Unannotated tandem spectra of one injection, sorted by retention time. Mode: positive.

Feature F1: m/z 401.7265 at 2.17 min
244.122 100
299.214 51
136.074 34
252.067 33
227.070 31
140.074 29
286.135 29
382.257 28
244.162 28
359.195 27
147.073 26
222.101 26
283.177 26
353.976 26
251.078 25
247.135 25
284.132 25
84.081 24
200.119 22
310.089 22
340.907 22
376.993 22
231.144 21
181.138 19
213.076 18
264.175 18
183.148 17
236.164 16

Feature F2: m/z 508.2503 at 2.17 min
508.246 100
374.139 29
419.207 28
198.047 25
110.069 23
227.110 21
384.061 21
336.069 20
274.108 20
436.195 19
472.929 19
402.116 17
437.204 17
209.085 16
340.081 16
220.089 16
254.159 16
213.126 15
392.220 14
413.128 13
315.133 13
361.222 11
441.734 10

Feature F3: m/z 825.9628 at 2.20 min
825.963 100
337.897 11
693.950 11
469.926 8
245.888 6
581.938 6
343.942 5
231.936 5
321.930 5
643.995 5
243.892 4
360.187 4
561.928 4
823.006 4
254.917 4
273.119 4
583.931 4
337.848 4
303.183 4
240.924 4
800.833 4
228.892 3
320.907 3
530.237 3
183.960 3
263.909 3
494.231 3
695.943 3

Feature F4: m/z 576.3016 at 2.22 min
314.164 100
217.116 71
235.119 48
363.172 31
266.132 27
110.072 21
318.150 20
218.120 20
181.088 20
314.193 20
301.152 17
474.205 16
184.143 15
533.323 15
303.176 14
183.140 14
376.198 14
576.303 14
221.088 13
219.090 12
277.110 12
350.123 12
226.117 12
483.124 12
138.063 12
254.076 12
417.137 12
314.077 11

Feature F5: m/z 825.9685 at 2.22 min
825.969 100
245.893 7
229.930 7
154.996 7
644.031 6
335.918 6
451.853 6
469.911 6
584.917 6
694.959 6
574.220 6
414.934 5
263.910 5
531.935 5
336.887 5
693.950 5
380.016 5
468.884 5
581.930 5
684.183 5
247.881 4
693.918 4
175.988 4
427.904 4
492.894 4
539.927 4
319.931 4
527.127 4

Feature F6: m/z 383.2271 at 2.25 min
217.116 100
266.121 87
235.116 86
314.168 80
101.073 73
213.125 39
249.103 38
296.157 37
181.094 31
229.145 24
237.097 23
215.136 23
173.112 20
182.075 20
138.992 20
276.109 20
303.096 19
248.109 18
218.116 18
252.153 16
267.128 16
248.089 16
184.150 16
195.116 16
345.155 15
173.087 14
328.127 14
330.151 14

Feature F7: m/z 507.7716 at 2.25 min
314.172 100
217.118 49
315.177 45
363.176 43
266.126 34
277.179 34
281.081 33
107.045 31
277.209 30
328.140 28
229.096 27
491.235 27
245.122 23
165.080 22
304.134 22
394.192 22
119.088 21
347.142 20
498.993 20
161.035 19
376.147 19
208.103 19
364.178 19
232.091 17
276.104 17
280.107 17
448.266 16
466.854 14

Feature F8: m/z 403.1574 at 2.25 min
403.156 100
169.174 16
276.171 14
378.230 14
279.056 12
174.117 10
360.227 10
286.120 10
382.175 10
303.060 9
264.062 8
258.148 7
204.101 6

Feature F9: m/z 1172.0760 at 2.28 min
943.991 100
251.083 82
944.984 20
252.084 12
943.889 8
684.713 7
587.873 6
780.706 5
676.158 4
820.315 4
798.674 4
945.146 4

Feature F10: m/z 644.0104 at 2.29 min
314.171 100
217.112 55
397.163 51
398.164 39
269.091 36
315.175 35
339.235 31
226.127 29
424.234 25
269.058 25
211.135 22
235.117 22
236.132 20
463.242 19
270.111 18
403.142 17
466.082 17
269.114 17
377.160 17
215.098 16
249.089 16
331.121 16
380.124 14
641.826 14
199.068 14
431.249 13
444.246 13
213.111 13

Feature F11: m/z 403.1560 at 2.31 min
403.156 100
361.186 18
183.111 17
371.130 15
159.946 14
219.083 14
339.218 13
231.160 12
249.056 11
381.197 11
313.159 11
384.197 11
375.001 9
149.028 8
385.208 6
295.342 5
343.220 5
245.127 3

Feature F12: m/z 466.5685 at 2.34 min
166.052 100
265.119 30
266.122 25
235.121 20
110.068 17
249.102 16
391.175 13
296.158 13
252.128 12
363.189 12
345.165 11
165.112 10
351.205 9
181.095 8
276.111 8
377.241 8
183.147 8
250.164 7
367.224 7
372.200 7
301.985 7
222.166 7
348.128 7
459.251 7
327.132 6
116.072 6
293.142 6
300.123 6

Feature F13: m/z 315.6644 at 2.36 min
240.134 100
130.050 72
241.136 31
101.071 24
147.074 21
98.061 20
183.148 19
217.102 19
309.198 19
130.034 18
181.135 18
246.129 17
195.151 17
227.080 16
310.188 16
170.131 16
205.097 15
230.114 15
169.121 15
186.082 15
258.163 15
112.106 14
244.132 14
199.105 14
227.103 13
223.119 13
184.044 13
304.157 13

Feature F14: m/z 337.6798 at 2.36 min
143.118 100
244.127 71
293.078 15
270.175 13
84.040 12
304.133 11
227.102 11
329.196 10
147.071 10
300.051 10
244.169 10
102.052 9
189.103 9
169.098 8
171.113 8
269.157 8
278.949 8
172.111 8
233.114 8
234.125 7
240.129 7
261.124 7
165.094 6
299.125 6
261.100 6
336.150 5
246.141 4

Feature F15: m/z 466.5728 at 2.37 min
166.053 100
235.119 24
266.127 19
278.147 16
252.129 15
265.115 14
172.116 11
229.150 9
460.560 9
207.125 9
345.159 9
249.089 9
395.233 8
341.145 8
298.165 8
296.154 7
376.152 7
363.170 7
445.190 7
215.090 6
201.117 6
366.167 6
364.173 6
191.067 6
278.116 6
168.052 6
101.069 5
171.116 5

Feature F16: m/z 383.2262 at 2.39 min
268.163 100
215.143 83
266.124 81
155.081 75
235.121 45
207.125 42
217.118 36
253.177 34
249.089 30
294.116 30
208.109 26
220.117 26
249.122 26
110.072 26
120.083 24
212.145 24
259.138 22
101.106 22
345.173 22
101.068 21
229.150 21
367.232 21
248.114 21
303.155 20
353.117 20
346.151 20
96.046 19
314.207 19

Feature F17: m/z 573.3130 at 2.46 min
573.315 100
360.184 46
165.034 29
245.124 27
355.207 26
242.167 25
252.118 24
263.145 23
304.199 23
459.228 22
331.139 21
227.117 21
166.053 20
413.222 20
414.228 19
217.127 19
302.150 19
513.245 19
185.068 18
418.215 18
335.175 18
460.234 18
219.118 16
428.230 16
490.011 15
319.058 14
365.098 14
249.171 13

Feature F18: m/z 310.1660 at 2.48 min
104.052 100
244.162 96
217.133 33
226.156 15
181.096 14
105.049 14
147.113 13
182.100 12
245.134 11
229.095 10
217.108 9
227.155 9
243.004 8
129.096 8
293.291 8
246.178 7
106.046 7
244.117 6
245.172 6
201.096 6
148.119 6
210.995 6
117.034 5
300.171 5
197.229 5
283.151 5

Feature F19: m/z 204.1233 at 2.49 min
204.122 100
136.061 40
161.092 21

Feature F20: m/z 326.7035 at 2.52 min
244.128 100
213.159 91
169.136 87
185.167 58
147.073 33
285.271 33
299.120 32
183.153 31
86.096 30
279.122 27
263.137 25
130.037 21
197.122 21
103.075 20
283.049 19
159.075 19
207.194 18
244.091 18
177.083 17
214.029 16
227.106 15
311.207 15
214.166 15
277.055 14
310.216 14
285.242 13
245.135 12
287.006 12

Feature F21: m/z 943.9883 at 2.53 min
944.001 100
677.974 26
600.183 19
126.056 17
635.076 17
245.129 16
462.249 15
902.023 15
223.115 15
644.012 14
431.170 14
463.168 14
261.112 13
941.005 12
299.127 12
395.486 12
748.460 10
730.306 10
807.222 10
661.180 10
303.114 9
565.945 9
570.123 9
397.161 8
716.737 8
841.938 8
506.788 8
457.137 7

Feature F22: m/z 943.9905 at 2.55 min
943.988 100
284.122 23
653.100 15
699.267 13
325.026 12
344.914 11
580.143 11
397.213 10
940.839 10
424.475 10
457.133 9
714.952 9
785.092 9
602.019 9
422.034 8
530.211 8
683.368 8
502.785 8
610.302 7
750.221 7
339.024 7
335.159 7
540.228 7
530.107 6
711.403 6
732.188 6
730.346 6
257.996 5

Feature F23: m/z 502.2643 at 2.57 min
502.262 100
263.135 40
387.199 24
241.123 21
392.676 21
369.188 17
240.131 17
370.185 15
222.129 14
388.211 12
186.126 12
261.158 11
299.132 11
209.093 11
251.109 10
253.083 10
304.156 10
217.111 10
389.196 10
484.238 10
116.067 10
359.224 9
461.032 9
234.121 9
183.143 9
500.226 9
117.069 8
350.132 8

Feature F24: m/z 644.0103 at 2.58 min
226.118 100
472.239 55
642.364 42
355.154 34
525.266 32
198.130 22
183.119 20
456.234 20
332.064 19
642.229 19
320.059 17
327.187 16
115.086 15
244.135 15
357.178 15
472.150 14
256.143 14
622.028 14
268.142 13
365.090 13
229.128 12
346.018 12
473.255 12
198.102 11
641.379 11
454.943 11
311.144 10
327.142 10

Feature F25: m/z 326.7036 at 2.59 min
244.128 100
185.165 42
213.156 42
245.132 41
285.276 38
310.219 23
267.270 19
147.061 18
169.137 18
249.070 13
217.136 13
296.192 13
249.129 12
86.098 12
244.073 12
120.070 12
285.250 12
296.171 12
311.223 11
213.130 11
309.138 11
183.146 11
324.237 10
214.163 10
85.035 10
267.200 9
325.161 9
227.100 9

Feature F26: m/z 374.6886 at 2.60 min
244.167 100
167.077 92
331.115 69
233.097 35
215.086 34
106.051 32
216.137 32
312.179 30
217.138 29
226.144 26
272.160 26
294.014 26
97.972 25
323.076 25
147.105 24
242.149 24
245.126 24
233.050 23
366.248 23
240.131 22
358.168 22
354.144 22
263.135 21
123.080 21
313.109 21
209.141 20
340.142 19
162.998 16

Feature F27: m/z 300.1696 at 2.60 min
116.072 100
257.248 84
258.247 70
180.074 40
130.049 38
97.078 37
102.091 34
117.058 33
167.062 32
296.176 28
135.042 27
240.136 27
153.073 26
300.166 25
216.122 25
187.079 24
257.078 24
283.121 24
161.132 23
188.070 22
213.162 22
272.735 22
183.115 21
289.168 20
153.107 19
217.129 19
123.120 18
241.230 18

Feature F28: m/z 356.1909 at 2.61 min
356.196 100
271.135 13
331.658 10
331.114 7
285.121 7
223.109 7
347.691 7
253.112 6
253.141 6
302.151 6
354.079 6
213.126 6
354.183 6
233.119 5
272.161 5
293.135 5
230.113 5
254.006 5
301.168 5
222.042 5
314.107 5
354.214 5
271.085 5
299.253 5
144.990 4
136.068 4
332.123 4
339.057 3

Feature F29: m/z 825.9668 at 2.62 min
825.967 100
693.956 30
357.903 22
245.888 20
565.961 19
469.917 16
504.991 14
247.930 13
317.047 13
582.890 13
650.780 13
583.915 13
264.881 12
592.249 12
233.906 12
299.928 11
581.936 11
265.905 11
581.887 11
175.993 11
233.133 11
496.992 11
622.132 11
275.888 11
362.868 11
422.983 11
252.931 11
498.959 11

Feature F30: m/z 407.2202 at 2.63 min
217.114 100
187.074 48
167.124 29
290.088 27
188.070 26
242.129 25
286.137 25
183.150 25
355.194 25
218.116 25
363.246 23
136.005 22
182.089 22
195.108 20
244.118 20
339.192 19
318.163 18
195.095 18
229.155 17
241.117 16
198.121 16
231.135 15
301.140 15
294.180 15
240.140 14
198.050 13
244.154 11
267.188 5

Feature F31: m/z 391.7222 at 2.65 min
200.137 100
147.076 39
228.133 38
329.077 26
211.140 24
294.176 23
248.129 22
249.131 20
130.049 18
308.188 17
183.145 15
120.060 14
86.098 13
281.195 12
252.169 12
102.060 12
155.110 12
230.097 12
259.118 11
268.182 11
253.163 11
302.188 11
196.061 10
192.105 10
286.124 10
195.123 10
184.110 10
230.134 10

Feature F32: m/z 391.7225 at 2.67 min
200.138 100
228.133 70
248.121 67
147.077 59
308.195 32
126.053 30
130.050 27
101.069 26
195.112 24
249.130 23
201.138 21
212.146 19
230.124 17
184.111 16
118.084 16
167.118 13
140.065 13
231.106 12
361.204 12
128.111 12
182.125 12
266.150 11
129.065 11
309.196 11
374.705 11
194.115 11
229.134 10
183.145 10

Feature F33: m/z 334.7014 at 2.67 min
147.076 100
211.142 95
308.190 66
155.084 63
248.123 60
183.150 50
130.052 49
101.073 48
164.109 42
258.109 39
245.129 33
213.164 30
120.079 29
173.131 27
280.197 25
131.050 25
86.092 24
156.069 23
179.068 23
235.140 23
249.119 23
102.054 22
92.046 19
309.202 19
266.116 16
84.044 16
211.102 16
202.127 15

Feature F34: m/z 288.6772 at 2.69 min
116.070 100
110.071 70
251.149 35
223.152 30
178.132 14
243.126 11
117.072 9
252.096 8
178.085 8
253.149 7
206.114 7
86.094 6
233.078 6
214.129 6
241.069 5
86.012 5
259.103 4

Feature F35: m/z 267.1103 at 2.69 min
267.107 100
153.124 15
100.109 9

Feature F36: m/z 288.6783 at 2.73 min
116.070 100
251.148 67
110.071 51
223.156 19
252.155 8
117.076 7
178.133 5
86.096 5

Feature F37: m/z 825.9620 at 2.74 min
825.971 100
693.933 13
175.994 10
263.909 7
821.995 6
520.185 6
265.902 6
581.921 6
597.323 6
577.341 5
226.071 5
678.061 5
467.924 5
232.920 5
331.111 5
564.903 5
449.905 5
247.002 4
496.953 4
782.399 4
410.753 4
545.268 4
786.291 4
245.886 4
360.209 4
367.170 4
484.222 4
266.869 4

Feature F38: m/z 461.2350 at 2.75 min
459.261 100
150.059 60
360.190 44
110.070 40
197.126 40
266.122 38
263.144 34
363.178 31
251.162 27
101.067 26
183.148 25
386.866 24
249.123 23
235.134 23
229.157 19
198.121 19
217.127 19
223.151 18
150.034 17
226.117 17
116.073 16
118.092 16
264.138 16
308.215 15
237.130 15
219.096 15
207.125 15
314.668 15

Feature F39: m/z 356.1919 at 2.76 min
356.194 100
271.139 32
116.069 11
272.141 10
226.115 8
215.124 7
160.087 7
354.179 6
169.127 5
175.120 4
166.082 4
264.039 4
352.956 3
130.043 3
335.224 3
191.118 1

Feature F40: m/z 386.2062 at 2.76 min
386.209 100
243.150 69
244.150 29
289.155 21
215.163 17
301.071 15
106.050 14
245.059 12
146.100 12
211.140 12
229.118 11
155.082 10
346.161 10
369.225 10
235.121 10
113.056 9
185.092 9
212.104 9
278.957 9
120.085 9
155.151 9
197.101 9
96.082 9
239.134 9
142.081 8
177.068 8
317.057 8
147.097 8

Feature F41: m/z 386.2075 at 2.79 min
106.051 100
289.155 86
203.100 81
225.126 70
243.153 62
214.131 56
316.197 47
317.070 32
229.117 32
96.071 31
189.133 31
216.002 30
211.065 30
271.139 27
283.073 27
120.067 26
201.039 25
192.098 24
256.201 24
237.112 23
185.085 23
230.102 23
313.130 23
238.146 21
171.090 20
341.167 20
184.159 20
358.058 20

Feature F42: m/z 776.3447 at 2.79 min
203.099 100
340.149 85
411.187 60
774.438 54
574.251 43
204.104 37
383.198 34
575.247 26
773.426 21
267.116 20
384.192 18
249.139 17
341.146 17
756.422 14
307.155 14
297.056 13
113.959 12
231.121 12
366.174 12
203.062 12
417.190 12
365.199 11
225.110 11
575.199 11
129.104 11
367.170 11
531.498 11
368.159 11

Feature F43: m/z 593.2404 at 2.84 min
593.241 100
225.170 16
229.136 15
349.211 15
345.039 14
548.312 14
583.810 14
590.329 13
300.051 13
172.009 12
350.148 12
351.211 12
211.063 11
417.163 11
329.196 11
355.050 10
177.050 10
359.112 10
279.209 9
322.049 9
323.186 9
327.116 9
472.139 9
141.100 9
345.006 9
266.110 9
283.105 9
473.265 8

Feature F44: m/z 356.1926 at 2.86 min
356.194 100
244.127 14
336.145 14
147.080 14
224.949 13
306.149 11
312.155 11
276.867 10
354.139 10
227.041 9
272.158 8
338.211 8
337.116 7
205.117 5
116.070 5
282.150 3

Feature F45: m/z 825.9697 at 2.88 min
825.963 100
581.927 19
469.919 10
266.888 9
668.237 9
550.043 9
186.919 9
228.913 8
253.938 8
333.905 8
266.868 7
711.972 7
406.866 7
681.279 7
275.902 7
545.940 7
319.941 7
533.728 7
498.941 6
358.867 6
591.269 6
257.918 6
343.153 6
383.938 6
693.941 6
245.878 6
573.975 6
256.931 6

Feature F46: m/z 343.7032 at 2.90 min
229.153 100
214.126 13
116.073 7
284.134 7
320.146 7
311.167 6
230.152 6
265.167 6
172.114 6
299.150 5
243.041 5
112.090 5
233.234 5
252.132 5
155.101 4
120.076 4
215.137 4

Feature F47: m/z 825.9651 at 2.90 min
825.966 100
247.897 16
796.328 14
245.887 13
469.931 13
252.922 13
695.959 12
263.906 12
693.922 12
693.943 11
331.952 11
449.925 11
696.968 11
248.939 10
609.345 10
234.910 10
667.343 10
568.288 9
350.948 9
550.688 9
341.141 9
581.919 9
246.883 9
602.965 9
755.121 9
335.901 8
254.936 8
352.932 8

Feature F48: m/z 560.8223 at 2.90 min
248.125 100
147.077 54
555.312 48
211.145 29
243.109 20
268.165 16
453.246 15
519.277 15
343.189 14
183.142 14
249.124 14
226.118 13
394.227 13
556.322 13
264.151 12
424.465 12
446.755 12
557.778 12
258.145 11
340.171 11
538.366 11
278.951 10
126.056 10
276.201 10
313.124 10
454.272 10
315.023 9
294.155 9

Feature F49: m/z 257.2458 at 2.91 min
131.103 100
103.094 96
223.063 93
247.085 79
252.029 67
211.030 60
196.084 56
102.102 18

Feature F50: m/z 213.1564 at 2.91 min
213.156 100
168.137 16
140.145 12
185.163 11
187.119 9
197.028 6
93.070 2

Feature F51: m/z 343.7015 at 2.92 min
229.156 100
214.121 15
197.100 9
311.176 7
230.158 6
158.101 6
83.085 6
112.086 5
155.079 5
286.275 5
169.112 5
312.204 5
250.146 5
232.158 5
310.194 5
299.073 4
313.175 4
278.161 4
285.072 4
308.204 4
171.066 4
279.025 4
321.071 4
262.079 4
157.095 4
183.130 4
319.940 4
295.196 3

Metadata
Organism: Staphylococcus aureus
MS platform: maXis
Preparation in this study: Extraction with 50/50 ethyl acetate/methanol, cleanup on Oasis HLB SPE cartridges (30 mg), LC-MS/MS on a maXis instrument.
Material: bacterial isolate extract
Clinical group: atopic dermatitis
Extract: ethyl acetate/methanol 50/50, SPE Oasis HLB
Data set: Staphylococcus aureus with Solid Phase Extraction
